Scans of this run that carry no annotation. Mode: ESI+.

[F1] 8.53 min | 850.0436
184.0747 (100), 808.0057 (32), 233.1751 (30), 847.8201 (29), 850.0455 (26), 808.9962 (21), 834.4979 (21), 675.9801 (18), 322.1330 (18), 185.8898 (18), 543.9722 (18), 668.5940 (17), 355.0635 (16), 809.0432 (16), 809.0831 (16), 159.0999 (16), 439.1542 (16), 565.5696 (16), 815.5589 (16), 246.9192 (15), 577.5266 (15), 216.0092 (14), 767.6321 (14), 344.9737 (13), 560.5156 (13), 326.9725 (13), 375.1794 (12), 430.0996 (12), 705.3264 (12), 281.0453 (11), 519.2555 (11), 563.9431 (11), 693.4565 (11), 471.9536 (11), 285.0117 (11), 581.2059 (11)

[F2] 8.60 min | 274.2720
143.0313 (100), 256.0808 (100), 257.2694 (58)

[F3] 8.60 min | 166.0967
166.0995 (100), 124.0883 (18), 120.0827 (17), 148.0890 (15)

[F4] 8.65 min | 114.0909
114.0917 (100), 114.0639 (21)

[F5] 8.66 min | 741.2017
299.0605 (100), 429.0869 (53), 503.1144 (50), 300.0644 (42), 281.0500 (41), 239.0918 (34), 430.0897 (25), 359.0267 (24), 504.0984 (22), 225.0422 (21), 355.0672 (20), 221.0833 (18), 505.0955 (17), 326.9641 (16), 226.0476 (15), 360.0336 (14), 282.0528 (14), 356.0765 (13), 301.0522 (13), 431.0857 (13), 415.0390 (11), 165.0857 (11), 450.0904 (10), 184.0705 (10), 505.1397 (10), 416.0302 (10), 101.0792 (9), 240.0831 (9), 341.0151 (9), 286.0331 (8), 344.9957 (8), 269.0020 (8), 324.9893 (8), 361.0279 (8), 269.1357 (7), 272.9435 (7)

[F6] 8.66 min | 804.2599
184.0751 (100), 804.2631 (91), 801.6403 (41), 802.6135 (38), 729.8742 (30), 185.0752 (30), 221.0750 (28), 633.5370 (26), 321.2442 (24), 152.0838 (23), 429.0890 (23), 542.1257 (23), 788.6136 (15), 800.6060 (15), 802.7004 (14), 685.5791 (14), 800.6279 (14), 371.1162 (13), 802.2130 (12), 371.0793 (10), 521.0720 (10), 802.5518 (9), 357.0653 (9), 699.5025 (8), 784.7515 (7), 291.1884 (5)

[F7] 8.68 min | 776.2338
371.1001 (100), 184.0751 (75), 445.1188 (73), 355.0704 (61), 299.0616 (61), 372.1029 (44), 356.0728 (43), 359.0312 (38), 447.1190 (35), 374.0937 (35), 341.0219 (35), 373.0967 (32), 774.6016 (30), 223.0645 (30), 281.0539 (28), 285.0062 (27), 520.1400 (26), 446.1143 (25), 342.0141 (21), 503.1154 (20), 504.1071 (20), 301.0538 (19), 225.0370 (17), 741.1769 (16), 167.0556 (16), 282.0491 (15), 265.0208 (15), 326.9674 (13), 361.0042 (13), 284.0352 (13), 369.3339 (13), 389.1035 (13), 431.0857 (13), 429.0944 (12), 185.0794 (12), 742.2221 (12)

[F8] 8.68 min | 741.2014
299.0664 (100), 184.0683 (66), 503.0978 (55), 359.0264 (46), 295.1056 (35), 415.0389 (34), 460.9486 (34), 355.0620 (32), 327.9564 (32), 619.7657 (32), 429.0867 (29), 281.0573 (29), 431.0859 (28), 369.3495 (28), 505.1114 (27), 166.0920 (27), 149.0713 (27), 239.0991 (26), 146.8390 (22), 225.0186 (22), 93.0686 (21), 282.0492 (21), 327.9800 (21), 266.9933 (20), 298.1216 (19), 517.4590 (19), 360.0094 (18), 738.5172 (18), 416.0253 (18), 365.2297 (18), 283.0417 (17), 301.0546 (16), 343.0102 (16), 504.1079 (16), 299.0071 (15), 300.0714 (14)

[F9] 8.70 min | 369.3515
369.3473 (100), 161.1304 (19), 175.1450 (14), 110.1346 (13), 215.1808 (13), 229.2322 (12), 229.1983 (11), 309.1707 (11), 98.0613 (10), 151.1481 (10), 167.1241 (9), 206.1992 (9), 244.2111 (9), 233.2238 (9), 228.1735 (8), 249.2231 (8), 100.0374 (8), 259.2537 (8), 183.0954 (8), 274.2619 (7), 147.1208 (7), 171.0972 (7), 135.1138 (6), 278.1736 (5), 109.1027 (4)

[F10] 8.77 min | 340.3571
340.3562 (100), 167.1394 (12), 207.2114 (9), 323.2868 (8), 200.1893 (7), 202.1310 (7), 305.2878 (6)

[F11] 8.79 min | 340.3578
340.3569 (100), 303.3043 (14), 338.3472 (8), 97.0024 (7), 131.0852 (6), 321.1718 (6), 116.1107 (5)

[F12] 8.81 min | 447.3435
149.0243 (100), 167.0361 (65), 141.1652 (50), 150.0295 (40), 447.3376 (38), 148.9654 (16), 307.1986 (14), 445.3561 (14), 164.0788 (13), 307.1488 (13), 445.3046 (12), 444.0024 (11), 148.9316 (11), 190.0465 (10), 170.0955 (5), 86.1042 (3)

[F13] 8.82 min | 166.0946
120.0767 (100)

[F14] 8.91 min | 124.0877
124.0873 (100), 83.0634 (3), 107.0590 (2)

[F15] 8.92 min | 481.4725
481.4723 (100), 226.2155 (62), 282.2858 (37), 227.2198 (14), 281.2942 (8), 244.2448 (8), 299.3150 (8), 225.2377 (8), 197.2073 (6), 243.2527 (5), 167.1110 (4), 101.0698 (4), 114.0663 (4), 375.2407 (4), 256.2602 (4), 283.2809 (4), 212.1661 (4), 163.1449 (4), 243.2380 (4), 193.1176 (4), 223.0959 (3), 342.1403 (3), 479.2262 (3), 311.0267 (3), 479.1884 (2), 292.9479 (2), 463.4635 (2)

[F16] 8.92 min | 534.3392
282.2770 (100), 363.1768 (31), 475.3013 (28), 281.2954 (26), 364.1776 (20), 299.3022 (15), 251.0434 (14), 419.2365 (14), 307.1158 (12), 365.1768 (11), 476.3086 (11), 309.1005 (8), 180.9803 (7), 474.5479 (7), 282.2176 (7), 299.1788 (6), 407.3417 (6), 254.2360 (5), 517.4957 (5), 517.4527 (5), 252.0549 (5), 162.0966 (5), 531.5370 (5), 531.4837 (4), 281.2652 (4), 284.3010 (4), 475.2450 (3), 487.4456 (3), 531.2890 (3), 283.9023 (3)

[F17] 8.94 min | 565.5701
282.2778 (100), 310.3116 (67), 281.3006 (47), 309.3208 (23), 327.3281 (17), 307.2236 (15), 299.3070 (14), 436.4188 (14), 281.7192 (11), 562.3055 (11), 249.1190 (11), 355.0792 (10), 294.2065 (10), 403.1923 (10), 312.3275 (9), 563.5446 (9), 283.2751 (9), 396.9008 (8), 393.2222 (8), 431.3569 (8), 300.3092 (8), 311.3065 (6), 563.2343 (6), 560.2709 (6), 562.4501 (5), 559.9156 (3)

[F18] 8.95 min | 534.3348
282.2777 (100), 363.1711 (42), 299.3036 (27), 475.3082 (26), 476.3011 (21), 281.2986 (16), 251.0451 (14), 419.2463 (10), 515.2956 (10), 252.0441 (9), 532.3921 (8), 419.2179 (8), 513.3033 (8), 307.1141 (8), 531.3792 (7), 281.2745 (7), 378.3339 (7), 531.4533 (7), 351.1727 (6), 364.1722 (4), 382.1868 (4), 409.0572 (3)

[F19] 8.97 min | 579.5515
579.5535 (100), 282.2812 (99), 311.3196 (56), 324.2914 (48), 295.2702 (48), 323.3069 (48), 299.3083 (44), 327.3322 (41), 296.2556 (40), 310.3152 (32), 577.4980 (31), 328.3445 (29), 335.1893 (26), 576.3330 (26), 155.1004 (25), 341.3151 (22), 223.0947 (20), 280.2558 (20), 296.2891 (19), 309.3205 (17), 325.3034 (17), 307.1932 (16), 575.0120 (15), 281.2847 (15), 211.1030 (13), 564.5497 (12), 576.3870 (12), 281.8521 (5)

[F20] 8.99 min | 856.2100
856.2209 (100), 356.0722 (52), 445.1196 (38), 357.0753 (28), 355.0722 (23), 446.1239 (23), 373.0936 (22), 447.1169 (17), 371.1034 (17), 359.0241 (16), 359.0756 (16), 269.0060 (16), 224.0694 (15), 430.0886 (15), 301.0584 (15), 505.1066 (14), 285.9992 (13), 300.0658 (13), 374.0986 (13), 431.0915 (13), 522.1883 (12), 287.0148 (12), 299.0553 (12), 360.0806 (11), 266.0259 (11), 289.0086 (11), 297.0897 (11), 287.9970 (11), 345.9990 (11), 853.2282 (11), 223.0586 (10), 372.0996 (10), 724.8127 (9), 282.0535 (9), 361.0332 (9), 250.9659 (9)

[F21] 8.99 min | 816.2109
184.0773 (100), 299.0563 (47), 355.0729 (41), 285.0179 (38), 813.6831 (26), 812.6229 (19), 373.0766 (18), 239.0916 (18), 813.6190 (16), 499.8434 (15), 356.0663 (14), 301.0627 (13), 259.2473 (12), 186.0743 (11), 503.1068 (11), 281.0483 (11), 283.0526 (11), 205.0602 (11), 161.1350 (10), 429.0867 (10), 786.0284 (9), 385.9411 (9), 313.1198 (9), 578.1431 (9), 229.0007 (9), 415.1468 (8), 357.0676 (8), 612.5408 (8), 284.0341 (8), 505.1020 (8), 300.0562 (8), 504.1003 (8), 223.0608 (8), 197.0938 (8), 185.0816 (7), 432.1192 (7)

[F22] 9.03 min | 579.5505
324.2966 (100), 325.3004 (50), 282.2752 (41), 463.4401 (36), 310.3138 (35), 299.3052 (33), 577.5517 (30), 283.2750 (30), 323.3021 (30), 576.5976 (28), 314.3260 (27), 577.3825 (27), 309.2914 (26), 498.2747 (23), 311.3107 (22), 279.1929 (17), 341.3183 (15), 327.3195 (13), 328.2015 (8), 537.5314 (8), 259.1515 (7)

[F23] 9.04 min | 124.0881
124.0868 (100), 123.0916 (11), 123.0751 (4)

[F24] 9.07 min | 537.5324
537.5320 (100), 282.2809 (57), 281.2924 (28), 299.3084 (21), 283.2805 (10), 300.3062 (9), 497.2835 (6), 365.1652 (6), 165.1551 (5), 251.2582 (5), 476.2924 (5), 433.0746 (4), 262.2468 (3), 283.2446 (3), 364.1777 (3), 175.0195 (3), 477.2936 (3), 307.0983 (3), 279.2110 (3), 519.5273 (3), 534.4062 (3), 535.3596 (3), 284.2838 (2), 491.4320 (2), 499.2617 (2), 518.4881 (2), 535.2472 (2), 465.3174 (2), 535.3246 (2), 267.1204 (2), 254.2430 (2)

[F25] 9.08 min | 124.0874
124.0876 (100), 123.0912 (10), 123.9671 (4), 124.0451 (2), 123.9368 (2), 124.1409 (1), 124.1133 (1)

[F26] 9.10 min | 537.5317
537.5379 (100), 282.2769 (67), 281.2907 (28), 299.3011 (20), 476.3009 (12), 283.2803 (10), 300.3132 (8), 271.2804 (6), 499.1057 (5), 296.1511 (4), 535.3900 (4), 518.5322 (4), 363.0334 (4), 503.1028 (3), 497.3003 (3), 299.0607 (3), 364.1734 (3), 485.3128 (3), 285.0051 (3), 534.3203 (3), 281.0569 (3), 477.2822 (3), 475.2778 (3), 514.9068 (3), 495.6855 (2), 392.6632 (2), 334.9931 (2)

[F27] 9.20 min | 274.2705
95.0862 (100), 241.1493 (85)

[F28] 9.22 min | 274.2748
274.2721 (100), 272.2532 (15), 254.2427 (12), 214.0826 (6)

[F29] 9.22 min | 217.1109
217.1075 (100), 202.1409 (24), 200.1222 (19), 135.9223 (17), 194.9763 (4)

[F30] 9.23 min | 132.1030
132.1024 (100), 86.0972 (45)

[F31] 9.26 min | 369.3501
369.3495 (100), 367.3404 (24), 159.1038 (21), 137.1288 (20), 95.0898 (17), 134.1063 (16), 350.1714 (15), 229.1974 (13), 133.1049 (13), 217.1977 (13), 173.1339 (13), 259.2436 (9), 366.1422 (7), 175.1543 (7)

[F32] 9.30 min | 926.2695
371.1041 (100), 355.0709 (53), 429.0869 (42), 445.1189 (36), 922.0213 (32), 299.0609 (29), 373.0967 (26), 356.0724 (26), 924.2722 (26), 285.0086 (24), 281.0489 (24), 372.0973 (23), 341.0167 (23), 446.1145 (22), 223.0618 (18), 359.0199 (15), 357.0869 (12), 447.1099 (11), 891.2225 (10), 923.0078 (10), 297.0830 (10), 924.0089 (9), 430.0851 (8), 266.9983 (8), 519.1327 (8), 889.2595 (8), 448.1176 (7), 300.0633 (7), 266.0206 (7), 357.0609 (6), 503.1019 (6), 890.2355 (6), 287.0070 (6), 520.1414 (6), 282.0475 (6), 286.0048 (6)

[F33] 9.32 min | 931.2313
929.2109 (100), 931.2292 (71), 929.2796 (34), 361.0200 (27), 373.0935 (26), 371.1017 (23), 832.5082 (23), 226.0471 (20), 445.1253 (20), 374.1278 (19), 341.0099 (18), 375.0955 (17), 227.0582 (17), 355.0752 (17), 377.0940 (17), 389.2462 (17), 679.4595 (16), 358.0727 (15), 448.0829 (15), 225.0520 (14), 299.0576 (14), 359.0465 (13), 447.1177 (13), 340.9902 (13), 448.1256 (12), 927.3378 (12), 917.7991 (11), 850.5270 (11), 658.0961 (11), 381.1835 (10), 643.1047 (9), 362.0318 (8), 855.6051 (8), 764.8186 (6), 861.6158 (5), 372.0817 (3)

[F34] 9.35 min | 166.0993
166.0977 (100), 124.0958 (26), 150.0693 (15)

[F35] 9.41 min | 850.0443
807.9908 (100), 241.9431 (32), 115.0753 (31), 739.7816 (29), 239.0940 (25), 619.4269 (25), 355.0845 (24), 809.0123 (24), 111.0527 (23), 699.9588 (22), 184.0758 (20), 676.9868 (20), 431.9515 (19), 664.4250 (19), 501.1332 (17), 117.0897 (16), 175.1263 (16), 247.9422 (16), 527.8678 (15), 640.3114 (13), 371.0975 (12), 519.1525 (8), 590.0577 (7), 580.8668 (6), 329.1491 (4), 689.4869 (3)

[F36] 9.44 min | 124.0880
124.0852 (100), 123.0888 (13), 124.0591 (3), 124.0318 (3), 124.1180 (2), 123.9585 (2)

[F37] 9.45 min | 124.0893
124.0858 (100), 108.0752 (1)

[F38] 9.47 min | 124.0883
124.0880 (100), 123.0926 (14), 124.0413 (5), 123.9662 (2)

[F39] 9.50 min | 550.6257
550.6296 (100), 257.1573 (18), 265.1077 (17), 280.2603 (16), 533.2413 (14), 355.0654 (14), 305.1276 (12), 298.3432 (9), 296.2792 (8), 465.1984 (6), 548.3589 (5)

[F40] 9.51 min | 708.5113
551.3225 (100), 495.2701 (95), 552.3290 (71), 663.4513 (69), 251.0500 (65), 496.2602 (48), 327.0744 (35), 383.1377 (27), 369.3377 (27), 439.2116 (25), 608.4044 (25), 607.3831 (24), 664.4637 (23), 267.1815 (22), 363.1604 (22), 706.4539 (17), 480.2280 (16), 579.9938 (15), 384.1516 (14), 326.0886 (13), 665.4482 (13), 289.0959 (12), 705.4441 (12), 547.9582 (8), 505.3300 (8), 382.7363 (7), 552.9686 (7)

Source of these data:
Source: Homo sapiens
Acquired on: maXis
Study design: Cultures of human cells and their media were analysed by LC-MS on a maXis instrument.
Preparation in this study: Extraction followed a lab SOP for saliva extraction; LC-MS/MS on a maXis instrument.
Material: cell culture
Method: maXis
Data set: Human cell cultures
